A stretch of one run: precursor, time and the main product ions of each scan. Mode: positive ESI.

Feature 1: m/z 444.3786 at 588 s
128.953 24
145.105 16
164.921 15
185.153 100
270.279 15
300.144 36
324.324 19
325.327 35
351.773 11
436.211 10

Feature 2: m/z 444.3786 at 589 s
185.241 70
229.006 23
305.170 26
325.403 64
358.964 36
362.737 37
384.352 40
386.975 30
426.016 100
427.211 71

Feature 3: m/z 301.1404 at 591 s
240.190 5
241.040 10
242.977 4
245.117 12
271.300 3
273.262 5
282.288 30
283.275 33
284.236 4
301.141 100

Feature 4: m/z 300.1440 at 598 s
116.068 7
168.123 10
199.111 7
231.185 10
254.303 12
264.292 8
268.316 24
272.316 77
282.223 100
283.277 23

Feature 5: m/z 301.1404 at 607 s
227.093 15
240.190 38
240.977 35
243.099 21
245.121 21
258.982 20
268.308 19
269.124 12
282.255 100
283.300 54

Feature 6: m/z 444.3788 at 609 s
145.104 15
185.153 95
200.135 9
270.279 100
271.282 58
288.290 9
300.145 15
324.325 15
325.329 26
342.298 12

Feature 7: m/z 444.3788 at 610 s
185.167 100
271.228 53
311.360 59
324.339 62
325.358 62
362.956 39
386.183 44
425.459 62
426.293 69
427.172 62

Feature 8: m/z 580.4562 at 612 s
221.169 6
237.084 30
265.061 100
270.316 7
304.321 8
321.127 19
524.355 24
544.310 4
561.499 12
562.472 19

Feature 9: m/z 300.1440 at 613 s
116.086 12
199.082 17
240.257 28
253.061 11
254.250 19
271.320 55
272.243 85
281.163 21
282.214 100
283.218 47

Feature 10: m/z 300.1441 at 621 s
116.134 5
155.119 6
220.013 5
240.022 7
241.061 7
242.026 4
282.249 100
283.231 14

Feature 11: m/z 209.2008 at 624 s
149.039 100
167.025 45
191.038 84

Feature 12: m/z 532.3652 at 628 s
277.219 19
396.463 14
447.226 16
472.795 22
486.465 29
495.666 54
496.554 27
513.494 100
514.446 95
515.475 49

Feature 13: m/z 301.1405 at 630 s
227.260 9
240.186 24
241.072 11
242.987 22
245.229 18
255.222 10
259.139 11
272.323 20
282.247 100
283.269 72

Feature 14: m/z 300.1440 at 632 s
215.144 3
242.068 4
264.270 4
268.279 8
282.242 100
283.184 11

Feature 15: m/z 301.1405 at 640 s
241.107 3
245.096 6
268.235 100
269.315 31
282.201 9
283.235 10

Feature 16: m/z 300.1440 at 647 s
168.111 13
215.039 15
240.050 41
240.980 36
244.157 10
258.975 15
268.200 100
268.857 12
282.355 76
283.271 89

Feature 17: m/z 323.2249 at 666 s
211.182 10
263.072 12
264.909 15
267.220 9
273.173 7
279.033 9
281.194 9
291.320 13
305.215 59
323.225 100

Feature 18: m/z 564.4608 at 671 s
270.273 100
321.217 22
546.445 46
547.497 12

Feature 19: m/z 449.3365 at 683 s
290.140 19
291.159 12
389.097 31
391.148 26
403.427 13
413.230 20
430.747 33
431.413 100
433.198 20
449.340 52

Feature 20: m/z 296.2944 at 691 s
100.061 100
264.282 4
278.282 9

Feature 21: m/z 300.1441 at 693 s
106.082 25
152.983 29
167.946 25
199.094 39
239.971 69
255.933 25
258.191 34
272.295 56
282.296 100
283.201 99

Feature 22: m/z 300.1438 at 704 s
106.045 25
187.096 19
215.131 20
240.058 91
245.151 32
256.110 21
259.236 18
264.102 23
282.302 100
283.177 57

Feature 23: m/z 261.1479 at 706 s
82.984 8
149.062 16
175.220 12
179.146 10
201.136 38
203.134 10
204.080 9
217.170 8
220.196 14
243.172 100

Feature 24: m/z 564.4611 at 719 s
270.319 100
321.246 22
546.476 40

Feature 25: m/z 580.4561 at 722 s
270.273 100
302.165 4
337.211 5
506.444 4
523.418 12
524.350 6
534.491 4
562.454 32
563.444 6
580.451 91

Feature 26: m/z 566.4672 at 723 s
270.279 56
271.283 59
272.286 5
321.207 13
322.210 18
323.212 3
547.457 15
548.459 4
564.445 2
566.469 100

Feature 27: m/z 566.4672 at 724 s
321.322 26
322.312 32
547.517 100
548.513 12

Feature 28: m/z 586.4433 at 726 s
270.254 100
271.266 8
527.297 12
568.435 3

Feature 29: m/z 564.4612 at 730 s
270.277 62
321.205 15
382.330 2
546.446 29
564.461 100

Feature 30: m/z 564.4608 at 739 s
270.234 100
321.195 33
382.197 9
546.400 48
547.327 4

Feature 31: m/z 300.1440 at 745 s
168.094 32
199.116 34
215.043 17
225.121 31
239.928 91
256.220 23
272.288 30
281.188 38
282.224 100
283.090 84

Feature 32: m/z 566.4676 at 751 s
270.280 53
271.283 55
272.286 6
321.207 17
322.210 22
383.263 4
547.457 15
548.460 4
564.459 5
566.469 100

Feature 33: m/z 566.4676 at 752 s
271.323 100
272.309 6
321.243 24
322.226 31
323.226 3
382.283 3
383.256 5
547.484 75
548.472 12

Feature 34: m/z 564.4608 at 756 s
270.226 100
270.938 3
321.150 29
382.223 5
546.423 46

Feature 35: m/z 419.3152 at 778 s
71.088 12
85.096 29
113.128 6
127.096 91
141.073 5
149.010 9
261.083 7
275.060 100
289.194 5
293.115 46

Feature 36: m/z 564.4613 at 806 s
270.213 34
507.474 5
508.361 100
546.432 8
564.456 21

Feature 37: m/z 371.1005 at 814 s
149.045 6
266.999 100
268.978 4
281.051 14
285.009 94
299.061 5
339.038 5
355.070 96

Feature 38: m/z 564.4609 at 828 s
265.203 8
270.268 100
508.404 24
546.452 15

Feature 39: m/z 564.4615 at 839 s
265.113 8
270.275 100
507.402 10
508.370 96
536.430 3
546.446 21
564.459 75

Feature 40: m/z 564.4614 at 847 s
265.128 8
270.264 100
507.414 14
508.376 100
536.456 4
546.437 24

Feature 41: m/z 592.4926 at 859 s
298.306 100
321.174 18
574.465 34
575.439 3

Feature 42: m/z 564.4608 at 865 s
265.141 12
270.273 100
508.405 28
546.459 18

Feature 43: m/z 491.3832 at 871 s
219.175 8
226.253 100
227.257 17
242.248 16
243.251 6
244.264 23
291.195 21
292.200 5
472.414 70
473.416 28

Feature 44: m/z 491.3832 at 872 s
226.242 37
227.212 7
270.306 5
291.076 6
431.185 5
432.510 6
472.415 100
473.389 65
474.282 6
483.120 11

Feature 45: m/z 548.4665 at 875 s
219.175 16
220.178 2
270.280 45
271.283 6
288.290 1
305.212 3
548.468 100

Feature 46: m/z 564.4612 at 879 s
237.152 5
265.179 11
270.262 100
508.388 69
536.403 5
546.412 27

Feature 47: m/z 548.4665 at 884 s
219.151 20
270.252 100
305.171 10
492.369 12
530.385 8

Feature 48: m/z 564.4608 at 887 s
237.210 5
265.115 11
270.257 100
507.425 12
508.381 83
536.435 4
546.450 26

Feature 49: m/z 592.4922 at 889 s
265.326 5
321.260 69
322.222 4
382.282 10
574.530 100
575.476 14

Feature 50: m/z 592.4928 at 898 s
298.276 100
299.270 8
321.174 27
382.262 4
574.439 39
575.449 12

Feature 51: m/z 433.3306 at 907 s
85.112 48
99.111 22
127.088 69
141.105 66
149.004 55
275.138 100
289.154 86
293.124 22
307.181 26
416.305 9

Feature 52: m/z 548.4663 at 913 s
219.192 27
270.262 100
270.916 4
305.188 13
492.417 10
530.428 3

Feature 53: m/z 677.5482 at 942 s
184.073 100
185.077 28
186.077 12

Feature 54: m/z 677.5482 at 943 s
184.047 100
184.963 22
185.991 3
658.478 11
659.492 4

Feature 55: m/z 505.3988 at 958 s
329.314 18
393.325 8
445.398 13
446.915 26
469.245 19
486.877 17
487.495 33
488.271 11
496.767 100
497.500 20

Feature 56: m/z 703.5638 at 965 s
184.058 100
184.968 21
186.008 3
684.567 12
685.553 4

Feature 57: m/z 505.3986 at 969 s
272.258 6
362.316 5
445.253 15
447.052 11
477.426 6
486.514 20
487.420 45
488.518 21
496.793 100
497.401 27

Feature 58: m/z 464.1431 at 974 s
147.066 11
149.045 13
236.238 9
341.018 16
342.018 14
343.015 100
359.028 5
360.028 6
361.026 35
431.085 20

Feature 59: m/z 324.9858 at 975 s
201.090 36
237.112 50
251.318 34
263.817 48
279.179 37
291.282 54
293.188 86
306.375 51
307.250 100
310.031 37

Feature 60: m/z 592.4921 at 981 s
265.147 8
298.352 100
536.489 24
574.541 15

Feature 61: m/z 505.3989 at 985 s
174.094 12
393.169 11
445.077 39
446.322 11
447.342 24
463.334 12
486.814 20
487.490 72
488.395 21
496.913 100

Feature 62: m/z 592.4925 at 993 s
265.158 7
298.320 100
535.626 17
536.424 92
564.466 4
574.463 22

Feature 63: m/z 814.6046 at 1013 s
184.073 7
631.437 10
755.407 100
756.512 31
782.784 4
796.626 8

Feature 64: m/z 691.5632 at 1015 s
125.000 4
184.073 100
185.077 26
186.078 11

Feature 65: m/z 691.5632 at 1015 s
184.033 100
184.961 21
185.990 3
672.537 12
673.532 4

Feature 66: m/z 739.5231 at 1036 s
146.982 14
184.073 51
185.077 4
554.490 16
555.492 100
556.496 30
678.480 3
679.485 37
680.489 14

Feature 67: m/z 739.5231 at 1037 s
184.009 7
555.536 4
598.554 4
678.590 10
679.534 100
680.482 29

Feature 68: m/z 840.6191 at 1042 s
502.350 10
546.435 18
655.626 8
657.456 15
780.606 7
781.469 23
782.576 100
804.759 12
805.735 7
840.615 7

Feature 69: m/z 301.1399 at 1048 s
170.963 2
227.067 3
240.298 5
241.149 5
245.098 11
259.076 2
273.329 4
282.304 3
283.180 13
301.137 100

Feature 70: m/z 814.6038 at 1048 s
124.999 4
146.981 5
184.073 100
502.329 14
503.327 4
504.342 3
524.308 4
631.463 5
673.512 4
796.575 8

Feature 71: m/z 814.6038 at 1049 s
184.033 28
502.390 43
629.649 66
631.454 25
673.044 27
673.660 58
674.381 26
755.515 100
756.674 24
796.631 34

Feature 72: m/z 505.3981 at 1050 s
265.261 11
266.278 11
267.274 8
445.402 28
446.340 13
447.306 18
487.407 33
488.412 20
496.792 100
497.506 35

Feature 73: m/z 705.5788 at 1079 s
184.039 100
184.996 20
686.542 14
687.541 3

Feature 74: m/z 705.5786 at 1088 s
184.069 100
184.974 20
686.535 13
687.531 3

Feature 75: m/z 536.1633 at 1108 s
147.066 21
149.045 32
221.084 12
223.064 9
281.051 100
299.062 39
326.966 14
341.018 16
344.977 10
415.037 44

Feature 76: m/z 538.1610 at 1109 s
281.050 12
282.043 7
283.040 12
504.077 13
505.069 46
520.199 36
521.083 100

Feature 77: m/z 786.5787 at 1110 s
184.073 100
185.077 43
186.078 44
187.081 9

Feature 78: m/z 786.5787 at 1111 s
184.062 100
185.052 51
186.041 48
187.109 10
645.531 8
743.530 9

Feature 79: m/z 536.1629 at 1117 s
147.065 23
149.045 35
221.084 12
223.063 8
281.051 100
299.061 37
326.966 16
341.017 15
344.976 11
415.036 34

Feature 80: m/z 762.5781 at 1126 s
125.000 4
184.073 100
185.077 42
186.078 41
187.081 8

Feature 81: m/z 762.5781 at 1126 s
184.070 100
185.024 45
186.018 43
187.041 8

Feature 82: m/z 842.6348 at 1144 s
146.981 40
184.073 69
513.240 4
637.520 18
659.499 100
783.494 12

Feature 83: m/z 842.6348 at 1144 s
659.532 13
783.549 100
784.629 16

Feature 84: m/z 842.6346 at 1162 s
97.101 4
125.000 5
146.981 9
184.073 100
413.939 3
632.594 3
659.529 11
702.488 3
783.209 4
783.520 12

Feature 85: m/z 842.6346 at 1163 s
184.165 6
782.654 26
783.582 55
784.637 100

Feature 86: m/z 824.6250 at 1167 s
184.073 100
185.077 12
198.089 13
205.995 3
279.203 4
295.205 4
356.234 3
493.996 3
510.375 4

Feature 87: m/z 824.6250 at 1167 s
184.045 13
185.040 3
544.338 6
546.394 3
641.555 5
764.843 15
765.495 72
766.535 100
792.649 6

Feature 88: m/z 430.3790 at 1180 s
163.159 10
164.100 51
165.107 100
166.101 11
205.140 64
219.195 7
387.349 16
401.395 10
411.411 10
412.472 6

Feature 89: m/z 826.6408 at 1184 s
183.991 29
464.472 6
643.427 6
675.507 8
742.527 7
767.582 100
768.733 94
790.611 12
797.689 8
809.832 6

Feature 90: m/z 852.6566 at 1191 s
184.059 10
464.441 31
465.430 11
490.231 14
669.658 18
754.528 10
792.457 26
793.549 100
794.627 92
816.613 31

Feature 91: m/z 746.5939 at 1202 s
184.040 100
184.983 16
605.477 3
703.446 19

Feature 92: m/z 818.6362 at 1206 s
184.041 33
758.496 10
759.519 27
760.637 100

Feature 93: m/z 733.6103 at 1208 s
184.018 100
185.043 17
292.271 4
714.556 15

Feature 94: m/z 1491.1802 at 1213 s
731.635 52
760.626 85
774.622 9
943.667 100

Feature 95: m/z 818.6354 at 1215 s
184.032 20
759.696 11
760.633 100

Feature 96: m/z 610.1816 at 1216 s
147.066 12
149.045 18
221.084 46
266.999 31
281.051 33
285.010 28
299.062 13
355.070 100
400.985 24
415.037 10

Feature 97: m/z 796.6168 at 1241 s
184.055 100
613.543 3
737.581 6

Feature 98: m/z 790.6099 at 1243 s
125.000 4
184.073 100
185.077 42
186.077 44
187.081 9

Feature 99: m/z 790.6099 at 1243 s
184.061 100
185.052 48
186.028 47
187.056 11

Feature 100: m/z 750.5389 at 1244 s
359.266 28
364.264 54
387.289 22
390.342 11
392.281 100
609.471 5
625.573 75
626.510 36
732.564 25

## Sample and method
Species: Homo sapiens
Method: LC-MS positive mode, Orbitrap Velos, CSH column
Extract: modified Folch chloroform/methanol
Material: plasma
Data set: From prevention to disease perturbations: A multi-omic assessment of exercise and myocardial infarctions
